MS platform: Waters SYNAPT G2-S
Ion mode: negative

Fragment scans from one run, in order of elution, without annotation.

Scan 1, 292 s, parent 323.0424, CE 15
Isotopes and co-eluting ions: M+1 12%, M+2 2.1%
M/Z	Intensity
91.055	9
93.034	14
119.050	65
120.054	48
121.029	100
121.056	6
122.033	48
123.034	6
135.045	52
136.048	23
137.050	7
147.044	5
148.049	5
186.930	4
241.086	40
242.091	57
243.092	16
254.857	7
323.042	43

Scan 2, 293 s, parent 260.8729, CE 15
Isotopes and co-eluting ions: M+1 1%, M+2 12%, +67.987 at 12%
M/Z	Intensity
95.952	7
118.941	100
128.069	6
135.045	25
147.892	8
183.047	8
200.084	9
204.112	4
216.004	4
221.010	7
227.848	4
245.859	5
260.874	57

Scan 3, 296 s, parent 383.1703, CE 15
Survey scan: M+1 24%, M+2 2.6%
M/Z	Intensity
85.029	80
89.025	36
96.960	100
113.020	69
113.026	38
120.937	53
124.005	46
135.046	46
146.062	32
150.914	32
151.002	31
153.129	34
193.039	64
221.080	44
225.054	52
225.870	63
247.836	43
247.842	67
248.903	38
262.871	54
287.347	36
383.166	69

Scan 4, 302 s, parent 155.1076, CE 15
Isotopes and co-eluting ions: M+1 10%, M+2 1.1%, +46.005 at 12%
M/Z	Intensity
83.399	100

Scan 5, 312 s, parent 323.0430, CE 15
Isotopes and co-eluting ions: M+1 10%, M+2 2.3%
M/Z	Intensity
93.034	6
119.051	71
120.054	36
121.030	100
122.033	50
123.035	8
135.045	28
136.049	23
147.045	7
241.087	23
242.090	59
243.092	8
254.856	7
323.042	48

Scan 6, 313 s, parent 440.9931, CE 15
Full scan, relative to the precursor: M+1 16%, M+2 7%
M/Z	Intensity
119.051	6
121.030	10
135.046	9
241.088	15
321.044	100
322.047	24
323.037	6
396.788	5
440.999	6

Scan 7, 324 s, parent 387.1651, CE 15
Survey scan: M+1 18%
M/Z	Intensity
96.940	6
119.048	12
121.028	20
121.033	7
123.031	6
132.057	6
136.923	5
161.095	21
161.099	25
163.112	9
167.033	5
167.881	11
241.087	20
247.838	28
247.845	5
261.832	6
263.068	13
313.106	5
321.043	100
343.025	41
344.026	7
387.163	20

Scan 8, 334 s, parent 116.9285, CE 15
M/Z	Intensity
95.950	15
99.926	62
100.925	40
116.929	100

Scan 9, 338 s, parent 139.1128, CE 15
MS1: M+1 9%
M/Z	Intensity
66.588	100

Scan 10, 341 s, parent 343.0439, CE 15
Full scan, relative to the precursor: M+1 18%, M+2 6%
M/Z	Intensity
96.959	57
105.034	32
116.929	39
138.914	27
141.027	28
146.026	20
155.102	25
155.108	22
178.127	21
184.212	20
218.051	22
223.094	100
227.847	32
247.841	26
256.038	28
262.055	23
264.072	20
267.839	29
274.822	42
301.036	25
303.792	30
306.259	42

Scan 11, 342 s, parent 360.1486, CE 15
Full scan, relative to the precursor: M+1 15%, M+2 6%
M/Z	Intensity
79.958	1
96.961	2
96.969	1
98.023	2
98.954	2
106.980	3
124.008	4
139.111	1
147.892	3
177.901	1
214.860	3
221.116	1
222.043	2
227.850	2
245.852	1
247.853	1
253.140	2
283.017	2
283.026	4
295.854	2
343.919	1
360.149	100

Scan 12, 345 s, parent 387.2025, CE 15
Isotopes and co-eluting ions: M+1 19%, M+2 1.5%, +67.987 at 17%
M/Z	Intensity
57.034	8
96.959	18
108.023	10
121.027	8
167.036	12
167.883	11
179.053	7
183.141	7
187.848	10
201.113	16
202.115	8
206.872	8
215.105	9
247.840	24
254.859	18
254.917	8
262.076	7
321.042	18
327.837	8
343.021	8
385.110	10
387.203	100

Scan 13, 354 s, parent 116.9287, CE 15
M/Z	Intensity
99.926	69
100.927	35
101.922	30
116.927	100

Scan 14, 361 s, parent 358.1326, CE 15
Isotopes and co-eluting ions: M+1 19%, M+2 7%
M/Z	Intensity
79.957	12
96.961	14
106.981	4
107.049	4
124.008	88
165.088	4
183.103	5
224.942	7
237.093	6
287.086	6
301.278	4
342.133	19
342.142	17
342.335	4
343.138	15
358.134	100

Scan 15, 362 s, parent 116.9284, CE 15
M/Z	Intensity
73.419	17
99.925	100
101.925	18
102.671	13
116.928	65

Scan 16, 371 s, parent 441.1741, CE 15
M/Z	Intensity
101.024	49
176.010	100
193.035	58
197.152	88
248.064	45
250.926	83
259.057	40
263.163	50
268.032	65
272.034	40
296.905	45
316.061	60
346.112	38
375.206	38
425.218	38

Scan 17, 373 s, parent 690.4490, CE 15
M/Z	Intensity
85.028	44
105.053	62
110.023	69
184.877	41
207.887	38
235.094	54
315.981	100
333.802	51
381.105	56
437.718	64
453.096	87
497.265	85
510.305	36
528.223	44
530.162	49
530.298	74
556.086	46
568.189	44
575.725	62
601.216	54
609.138	72
623.278	92

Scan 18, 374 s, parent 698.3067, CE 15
M/Z	Intensity
164.085	73
172.955	67
186.928	46
206.924	56
231.918	52
254.033	44
273.079	46
296.901	52
297.195	58
342.217	58
355.754	52
382.954	58
383.208	98
457.067	67
458.074	54
473.265	100
480.267	56
494.427	48
498.077	81
521.285	54
534.753	58
665.232	50

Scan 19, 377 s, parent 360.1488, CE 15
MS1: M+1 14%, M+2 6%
M/Z	Intensity
53.941	2
79.957	2
80.965	1
106.981	3
121.001	1
121.037	2
124.007	6
125.011	1
136.077	1
179.144	1
191.144	2
199.897	1
204.117	1
275.085	1
283.025	1
302.072	1
317.130	1
325.403	4
339.393	1
347.235	1
356.899	1
360.149	100

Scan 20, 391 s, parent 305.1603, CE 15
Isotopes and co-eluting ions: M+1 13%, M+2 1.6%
M/Z	Intensity
79.956	38
104.037	26
109.029	54
123.007	39
136.075	100
138.069	50
149.061	26
167.073	39
176.110	31
178.016	35
198.013	54
205.038	33
210.090	27
229.052	30
260.878	43
261.175	37
264.087	28
264.101	28
265.051	53
265.154	30
275.095	39
305.158	52

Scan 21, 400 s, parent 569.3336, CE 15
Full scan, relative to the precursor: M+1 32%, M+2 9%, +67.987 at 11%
M/Z	Intensity
405.264	4
407.280	93
408.283	30
569.333	100

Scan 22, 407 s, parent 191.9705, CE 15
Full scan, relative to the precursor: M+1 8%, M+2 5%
M/Z	Intensity
69.041	44
118.140	31
128.009	100
129.010	34
159.891	39
159.898	27
165.109	24
167.049	23
191.968	90

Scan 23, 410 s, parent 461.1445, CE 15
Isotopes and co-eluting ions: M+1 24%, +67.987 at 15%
M/Z	Intensity
101.024	24
113.024	51
124.005	41
131.038	28
148.052	32
163.113	28
170.118	34
212.172	25
245.078	42
248.134	29
253.140	61
274.010	29
285.111	100
286.116	39
348.172	40
367.983	36
373.095	39
376.198	37
382.180	25
415.201	29
420.191	36
431.761	25

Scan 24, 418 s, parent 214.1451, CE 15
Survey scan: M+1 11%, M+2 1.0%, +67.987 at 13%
M/Z	Intensity
71.992	51
76.910	51
88.039	30
99.925	30
101.991	37
109.032	100
117.967	37
127.966	51
150.916	33
154.124	72
161.892	54
162.037	28
166.860	39
168.023	30
174.891	61
177.170	28
185.830	39
191.100	39
195.047	26
197.046	49
199.856	30
214.147	44

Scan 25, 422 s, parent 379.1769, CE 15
M/Z	Intensity
79.958	31
124.008	51
165.002	68
181.052	26
194.055	24
195.066	23
211.060	25
223.064	55
235.060	41
237.075	36
237.090	37
251.132	33
252.122	20
269.046	26
277.108	33
284.032	61
296.128	78
298.093	23
299.056	100
299.085	21
301.019	75
379.176	20

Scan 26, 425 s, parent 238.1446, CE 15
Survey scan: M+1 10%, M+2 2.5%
M/Z	Intensity
110.022	45
118.931	73
133.901	70
151.110	100
158.894	64
197.159	67

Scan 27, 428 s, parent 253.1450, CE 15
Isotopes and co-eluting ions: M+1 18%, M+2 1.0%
M/Z	Intensity
86.031	50
116.927	42
121.030	23
136.987	84
138.973	32
140.018	56
144.049	100
165.133	31
166.068	23
174.838	27
181.059	32
185.121	52
186.935	28
188.924	60
193.112	63
199.075	40
208.055	32
211.039	26
223.040	32
224.054	31
225.052	79
225.154	56

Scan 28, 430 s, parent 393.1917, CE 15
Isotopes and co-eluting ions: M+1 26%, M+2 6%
M/Z	Intensity
179.072	4
192.078	5
208.074	4
209.083	8
221.082	36
224.069	6
249.077	47
249.117	5
250.080	5
263.130	32
277.110	6
291.123	27
292.126	5
308.126	100
309.131	16
393.192	6

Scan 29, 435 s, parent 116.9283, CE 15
M/Z	Intensity
97.910	26
99.926	100
100.926	11
101.131	8
101.926	12
116.928	92

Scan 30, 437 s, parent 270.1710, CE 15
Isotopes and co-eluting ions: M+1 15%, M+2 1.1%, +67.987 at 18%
M/Z	Intensity
106.981	80
110.001	42
116.926	28
125.025	30
133.032	50
156.062	64
169.883	44
186.928	100
192.101	66
192.872	44
199.063	58
200.042	36
206.864	34
240.041	70
252.835	68

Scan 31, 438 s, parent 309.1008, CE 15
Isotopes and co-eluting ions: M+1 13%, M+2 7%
M/Z	Intensity
54.945	62
70.999	72
90.986	100
110.020	33
123.834	28
155.942	27
156.087	58
171.873	48
183.006	25
185.878	26
193.775	35
199.037	28
223.102	27
225.910	25
227.131	35
241.162	27
258.110	27
275.079	30
275.966	30
280.960	35
299.315	26
304.906	54

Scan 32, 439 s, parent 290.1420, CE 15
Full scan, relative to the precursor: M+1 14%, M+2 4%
M/Z	Intensity
69.034	5
79.956	16
80.085	8
93.975	14
111.082	5
122.038	5
124.007	6
136.052	10
137.063	5
139.024	7
139.912	8
147.026	6
183.065	6
184.069	10
204.063	8
209.122	5
209.966	5
224.246	8
233.074	6
248.105	7
256.873	10
290.143	100

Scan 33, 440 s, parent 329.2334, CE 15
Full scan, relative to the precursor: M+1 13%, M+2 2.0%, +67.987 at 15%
M/Z	Intensity
118.942	100
141.016	83
144.059	38
160.892	34
175.078	61
178.886	43
185.118	50
193.082	80
203.146	38
220.067	67
253.051	47
253.315	37
260.880	52
261.229	45
262.866	45
264.043	88
264.099	43
264.124	49
268.038	38
272.853	51
288.103	38
290.107	46

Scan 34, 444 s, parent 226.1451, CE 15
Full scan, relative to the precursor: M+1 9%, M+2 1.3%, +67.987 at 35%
M/Z	Intensity
71.001	24
92.027	20
120.148	21
120.954	16
125.095	28
136.924	66
149.061	20
152.918	100
166.041	13
170.062	19

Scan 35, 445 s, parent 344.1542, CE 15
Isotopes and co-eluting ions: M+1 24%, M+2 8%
M/Z	Intensity
106.981	5
108.984	3
119.053	8
124.005	7
128.036	4
155.945	3
161.062	4
165.903	3
177.127	6
189.022	4
194.164	3
194.877	4
225.083	5
226.147	5
238.085	4
247.099	3
250.178	5
252.044	5
262.027	6
285.095	3
301.200	3
344.156	100

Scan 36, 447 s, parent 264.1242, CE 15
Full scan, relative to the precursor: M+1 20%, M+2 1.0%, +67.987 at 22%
M/Z	Intensity
96.020	45
97.002	42
97.067	56
116.061	38
118.041	35
139.051	42
140.027	68
155.893	44
162.894	85
166.042	85
167.045	48
167.051	37
179.038	42
182.040	34
183.891	52
187.079	61
192.138	65
194.033	47
210.035	47
223.038	65
237.018	100
238.026	39

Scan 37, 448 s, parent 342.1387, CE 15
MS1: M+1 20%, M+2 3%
M/Z	Intensity
79.957	6
80.965	3
99.010	3
106.981	8
107.983	3
113.026	5
124.008	14
131.050	4
138.911	4
151.910	2
169.162	4
177.125	5
178.011	6
191.143	4
192.987	3
193.159	4
217.122	5
220.980	3
227.168	5
269.114	3
302.115	3
342.137	100

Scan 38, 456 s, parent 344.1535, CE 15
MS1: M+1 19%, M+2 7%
M/Z	Intensity
79.957	3
93.973	2
102.938	1
106.981	5
124.007	3
124.994	3
126.014	2
166.018	1
171.059	1
177.130	1
193.159	2
217.074	1
229.847	1
233.119	1
252.045	2
254.851	1
260.871	1
269.045	3
297.053	1
314.095	1
329.002	2
344.155	100

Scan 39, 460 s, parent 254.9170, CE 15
M/Z	Intensity
74.023	18
101.953	30
114.865	25
116.929	64
118.944	77
121.030	30
147.041	21
155.885	48
155.989	31
164.087	100
166.087	21
167.862	19
177.094	52
183.138	32
186.930	26
215.110	25
224.046	25

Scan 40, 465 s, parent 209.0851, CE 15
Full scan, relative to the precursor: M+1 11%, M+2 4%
M/Z	Intensity
96.960	35
137.027	40
167.885	85
209.088	100

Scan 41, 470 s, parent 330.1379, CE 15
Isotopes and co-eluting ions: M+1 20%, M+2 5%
M/Z	Intensity
79.958	8
106.981	2
110.072	2
124.007	5
133.923	2
155.071	2
165.097	2
179.143	3
180.150	1
182.056	1
189.959	2
209.067	1
240.251	1
253.053	5
253.081	1
254.106	1
265.148	11
266.148	1
267.233	1
294.179	2
317.262	2
330.138	100

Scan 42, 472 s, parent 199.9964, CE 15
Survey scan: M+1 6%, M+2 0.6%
M/Z	Intensity
119.050	40
121.029	100
122.034	15
134.003	14
178.051	14
180.020	32

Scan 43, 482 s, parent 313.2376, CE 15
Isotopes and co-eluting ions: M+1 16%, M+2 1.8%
M/Z	Intensity
95.959	11
108.022	11
115.922	9
136.923	9
163.077	11
180.909	8
191.014	8
204.049	100
204.913	10
205.016	8
208.042	13
219.070	14
220.041	16
222.051	11
235.085	8
245.021	15
278.867	9
284.005	36
286.068	8
297.244	19
298.251	12
306.171	8

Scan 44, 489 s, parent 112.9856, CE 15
M/Z	Intensity
51.125	5
97.929	5
99.925	100

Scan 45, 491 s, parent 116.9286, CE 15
M/Z	Intensity
69.901	6
90.092	6
90.914	10
91.909	13
93.036	6
99.925	100
100.916	5
116.929	20

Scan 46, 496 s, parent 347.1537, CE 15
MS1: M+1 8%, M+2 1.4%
M/Z	Intensity
72.053	2
79.055	3
108.977	5
112.986	3
124.008	5
126.002	12
126.011	3
141.084	2
151.037	4
161.020	3
165.128	3
193.159	8
252.043	4
269.044	12
279.962	3
280.192	2
281.158	3
289.079	8
290.707	2
302.111	2
330.812	2
347.155	100

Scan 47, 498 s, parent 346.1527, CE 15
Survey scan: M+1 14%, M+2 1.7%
M/Z	Intensity
79.957	7
81.953	1
81.962	1
106.981	6
107.984	1
108.977	2
117.135	1
121.065	1
124.006	6
125.010	1
126.002	2
127.007	1
177.127	1
192.148	1
193.159	5
194.163	6
195.067	1
228.937	1
269.047	2
301.837	1
329.651	1
346.152	100

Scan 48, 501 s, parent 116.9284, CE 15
M/Z	Intensity
99.926	100
100.926	31
101.097	13
116.927	56
116.932	25

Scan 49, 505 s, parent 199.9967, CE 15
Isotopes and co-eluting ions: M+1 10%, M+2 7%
M/Z	Intensity
121.027	90
121.031	100
121.918	13
122.032	46
133.065	17

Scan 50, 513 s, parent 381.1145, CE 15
M/Z	Intensity
108.991	42
119.051	82
135.046	32
141.990	36
159.027	66
175.960	58
179.990	48
183.042	38
187.096	76
196.064	52
212.042	64
225.875	52
244.130	30
295.230	56
297.240	52
312.170	62
312.182	58
352.694	58
381.113	100

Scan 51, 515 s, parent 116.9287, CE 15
M/Z	Intensity
83.105	9
93.947	8
95.949	8
99.925	100
100.927	12
114.112	15
116.927	20

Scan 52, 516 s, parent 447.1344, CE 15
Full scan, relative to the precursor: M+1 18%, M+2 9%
M/Z	Intensity
78.958	4
81.036	2
93.037	2
96.971	2
149.002	10
150.010	2
158.927	2
206.170	2
219.911	1
265.109	3
267.167	3
287.844	3
290.077	2
306.971	2
311.161	2
317.031	1
379.145	2
383.161	5
384.767	2
402.205	1
431.108	3
447.133	100

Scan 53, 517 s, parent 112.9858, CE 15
M/Z	Intensity
97.930	8
99.926	100

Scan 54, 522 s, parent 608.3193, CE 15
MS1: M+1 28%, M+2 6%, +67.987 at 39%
M/Z	Intensity
78.958	76
96.959	68
100.127	54
112.986	79
139.006	89
186.930	95
229.948	55
234.957	66
270.981	50
309.177	63
316.121	76
321.178	50
369.114	84
390.156	66
390.955	100
404.175	66
413.388	55
479.311	79
484.224	76
492.212	63
521.264	92
521.320	61

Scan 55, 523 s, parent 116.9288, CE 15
M/Z	Intensity
54.912	20
61.929	13
74.007	20
99.922	17
99.926	100
101.016	12
111.118	12
116.928	46

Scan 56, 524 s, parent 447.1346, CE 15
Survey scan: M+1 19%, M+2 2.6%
M/Z	Intensity
79.095	2
113.027	2
114.948	2
144.926	2
149.003	2
150.004	2
158.923	2
161.909	2
193.985	2
194.082	2
194.951	2
205.160	2
234.845	2
240.858	2
242.981	1
276.857	2
311.164	2
403.244	3
431.102	3
431.322	2
436.517	2
447.134	100

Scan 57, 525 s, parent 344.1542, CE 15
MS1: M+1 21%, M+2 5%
M/Z	Intensity
78.959	4
79.958	5
97.066	4
98.025	4
106.980	18
111.046	4
181.051	4
191.071	7
191.075	4
195.167	7
208.964	6
212.956	6
223.131	5
232.111	4
235.058	7
275.114	4
276.007	4
279.172	5
299.258	4
330.980	8
342.105	17
344.156	100

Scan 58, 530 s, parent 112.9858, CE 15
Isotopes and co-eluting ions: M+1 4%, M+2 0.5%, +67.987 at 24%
M/Z	Intensity
52.444	26
66.614	15
99.926	100

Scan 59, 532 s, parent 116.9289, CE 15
M/Z	Intensity
99.922	22
99.927	100
100.925	34
116.928	27

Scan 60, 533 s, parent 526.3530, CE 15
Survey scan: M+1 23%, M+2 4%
M/Z	Intensity
123.009	7
186.930	10
192.997	6
208.992	10
268.053	4
273.077	100
274.081	28
281.845	5
298.279	12
309.176	5
353.029	7
354.895	7
377.247	10
385.210	8
446.661	5
449.106	6
460.115	9
462.305	14
466.329	19
466.343	6
467.341	9
468.157	14
